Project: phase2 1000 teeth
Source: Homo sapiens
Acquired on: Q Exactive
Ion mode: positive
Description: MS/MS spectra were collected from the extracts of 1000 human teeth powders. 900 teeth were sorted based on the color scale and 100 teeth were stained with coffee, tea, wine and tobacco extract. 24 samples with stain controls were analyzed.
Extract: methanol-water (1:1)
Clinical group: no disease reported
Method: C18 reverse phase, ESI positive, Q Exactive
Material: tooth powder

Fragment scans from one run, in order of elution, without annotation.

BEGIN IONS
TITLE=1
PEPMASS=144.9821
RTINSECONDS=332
81.0146 3
100.1121 17
103.9556 13
121.9662 100
144.9823 8
END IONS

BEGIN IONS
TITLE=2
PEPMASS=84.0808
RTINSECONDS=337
84.0446 100
84.0810 33
END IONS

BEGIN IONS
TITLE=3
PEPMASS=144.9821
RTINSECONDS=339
100.1121 14
103.9556 14
121.9662 100
144.9822 7
END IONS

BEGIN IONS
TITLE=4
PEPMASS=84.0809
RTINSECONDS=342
84.0446 100
84.0559 22
84.0639 13
84.0809 52
END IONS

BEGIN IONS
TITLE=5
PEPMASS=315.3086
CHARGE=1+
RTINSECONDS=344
85.1012 2
90.0551 100
91.0583 18
109.1013 4
149.0598 5
280.2354 4
315.3083 38
END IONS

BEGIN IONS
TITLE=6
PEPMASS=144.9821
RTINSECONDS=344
100.1121 12
103.9556 14
121.9662 100
144.9822 8
END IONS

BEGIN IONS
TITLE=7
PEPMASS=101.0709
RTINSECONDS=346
101.0347 26
101.0711 100
101.0785 16
101.1158 5
END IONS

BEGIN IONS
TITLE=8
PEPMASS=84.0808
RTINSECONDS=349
83.6994 3
84.0445 100
84.0558 19
84.0809 51
END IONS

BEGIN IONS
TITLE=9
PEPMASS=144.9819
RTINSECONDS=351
100.1121 11
103.9556 14
121.9662 100
144.9821 8
END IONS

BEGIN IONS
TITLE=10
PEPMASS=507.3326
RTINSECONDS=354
105.0699 3
263.0463 3
264.0503 12
265.0525 18
266.0551 9
319.1093 4
320.1125 18
321.1152 38
322.1180 28
375.1712 3
376.1759 25
377.1785 98
378.1811 100
432.2370 4
433.2408 25
434.2439 64
490.3069 51
END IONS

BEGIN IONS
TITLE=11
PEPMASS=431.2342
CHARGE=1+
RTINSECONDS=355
263.0468 81
319.1094 77
375.1723 100
431.2342 3
END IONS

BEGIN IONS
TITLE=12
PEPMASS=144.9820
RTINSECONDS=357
100.1122 10
103.9556 14
121.9662 100
144.9823 7
END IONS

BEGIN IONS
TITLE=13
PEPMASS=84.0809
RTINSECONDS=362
79.4229 7
84.0809 100
END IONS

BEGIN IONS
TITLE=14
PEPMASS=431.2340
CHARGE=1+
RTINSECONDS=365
263.0467 87
319.1093 81
375.1722 100
431.2353 3
END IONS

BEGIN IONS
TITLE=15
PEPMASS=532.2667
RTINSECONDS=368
263.0467 19
319.1093 40
375.1722 100
431.2346 45
487.2974 29
532.2646 28
END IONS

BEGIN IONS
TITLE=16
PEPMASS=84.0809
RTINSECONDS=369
82.8603 3
84.0446 100
84.0558 22
84.0809 51
END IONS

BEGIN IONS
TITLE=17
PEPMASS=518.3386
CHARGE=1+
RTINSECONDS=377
185.9986 2
263.0467 18
319.1092 41
375.1722 100
431.2345 45
487.2973 30
518.3367 9
END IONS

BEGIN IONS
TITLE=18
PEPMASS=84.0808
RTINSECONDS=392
84.0445 100
84.0558 31
84.0639 18
84.0808 73
END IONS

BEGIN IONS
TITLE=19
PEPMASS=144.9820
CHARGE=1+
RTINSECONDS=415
100.1121 11
103.9556 15
121.9661 100
144.9821 8
END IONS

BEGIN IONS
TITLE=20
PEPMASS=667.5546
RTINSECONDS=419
82.1030 3
132.9527 4
145.1224 100
146.1253 26
173.9896 4
379.0031 4
447.3476 17
END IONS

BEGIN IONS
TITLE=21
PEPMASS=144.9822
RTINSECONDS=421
100.1121 11
103.9556 16
121.9662 100
144.9822 9
END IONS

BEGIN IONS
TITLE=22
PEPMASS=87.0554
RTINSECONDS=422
77.0804 2
87.0553 100
END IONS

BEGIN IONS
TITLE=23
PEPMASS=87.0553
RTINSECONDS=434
87.0554 100
87.0636 15
87.0917 12
END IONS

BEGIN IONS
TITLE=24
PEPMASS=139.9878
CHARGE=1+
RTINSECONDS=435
98.0713 3
98.9614 10
98.9838 2
99.0553 2
112.0870 5
116.9719 100
122.0714 3
123.0550 4
139.9881 4
END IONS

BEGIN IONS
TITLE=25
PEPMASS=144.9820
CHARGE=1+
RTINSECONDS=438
100.1120 10
103.9555 14
121.9661 100
144.9821 9
END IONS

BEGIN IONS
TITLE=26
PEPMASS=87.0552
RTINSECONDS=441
75.3324 3
84.0846 4
87.0553 100
END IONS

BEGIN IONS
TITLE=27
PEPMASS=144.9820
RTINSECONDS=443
100.1120 13
103.9555 15
121.9661 100
144.9821 8
END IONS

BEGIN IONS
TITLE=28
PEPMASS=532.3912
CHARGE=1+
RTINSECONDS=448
95.0857 2
263.0471 7
263.0830 16
319.1091 13
319.1455 43
375.1701 26
375.2089 100
431.2219 3
431.2760 44
487.3386 46
END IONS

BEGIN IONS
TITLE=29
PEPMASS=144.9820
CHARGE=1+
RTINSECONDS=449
100.1120 15
103.9555 14
121.9661 100
144.9821 8
END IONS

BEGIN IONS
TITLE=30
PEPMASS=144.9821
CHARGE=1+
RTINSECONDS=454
100.1121 12
103.9556 15
121.9662 100
144.9822 8
END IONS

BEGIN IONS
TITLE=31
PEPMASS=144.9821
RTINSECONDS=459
100.1121 13
103.9556 13
121.9661 100
144.9822 9
END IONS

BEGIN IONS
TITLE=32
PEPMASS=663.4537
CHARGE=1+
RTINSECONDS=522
327.0778 27
383.1411 45
439.2035 64
495.2660 100
551.3289 38
607.3926 21
663.4532 5
END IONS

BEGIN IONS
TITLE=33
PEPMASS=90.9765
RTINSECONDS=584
84.9459 7
88.0043 100
89.0021 17
END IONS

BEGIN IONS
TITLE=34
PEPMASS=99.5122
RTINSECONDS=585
82.0652 3
83.0856 3
88.0043 100
97.0096 54
END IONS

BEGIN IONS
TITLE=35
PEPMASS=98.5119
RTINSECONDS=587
77.9989 8
81.0447 9
87.0041 100
90.9477 23
96.0093 11
END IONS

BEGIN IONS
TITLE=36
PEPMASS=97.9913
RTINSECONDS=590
77.9989 8
86.0065 5
87.0041 100
90.9477 32
96.0093 8
END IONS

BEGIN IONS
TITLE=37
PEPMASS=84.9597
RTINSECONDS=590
84.9114 1
84.9598 100
85.0397 13
85.0475 2
85.0761 7
END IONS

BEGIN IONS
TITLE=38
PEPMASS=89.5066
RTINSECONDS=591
77.9989 11
87.0041 100
END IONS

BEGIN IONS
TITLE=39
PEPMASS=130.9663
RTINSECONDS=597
77.9989 12
87.0041 100
88.0042 7
89.9399 3
90.9476 3
96.0093 6
97.0095 3
99.0135 4
107.9504 5
113.9636 77
114.9667 3
115.9639 3
125.9610 5
130.9664 3
END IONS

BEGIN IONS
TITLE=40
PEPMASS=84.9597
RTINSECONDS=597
84.9115 1
84.9598 100
85.0286 1
85.0398 10
85.0473 5
85.0762 9
END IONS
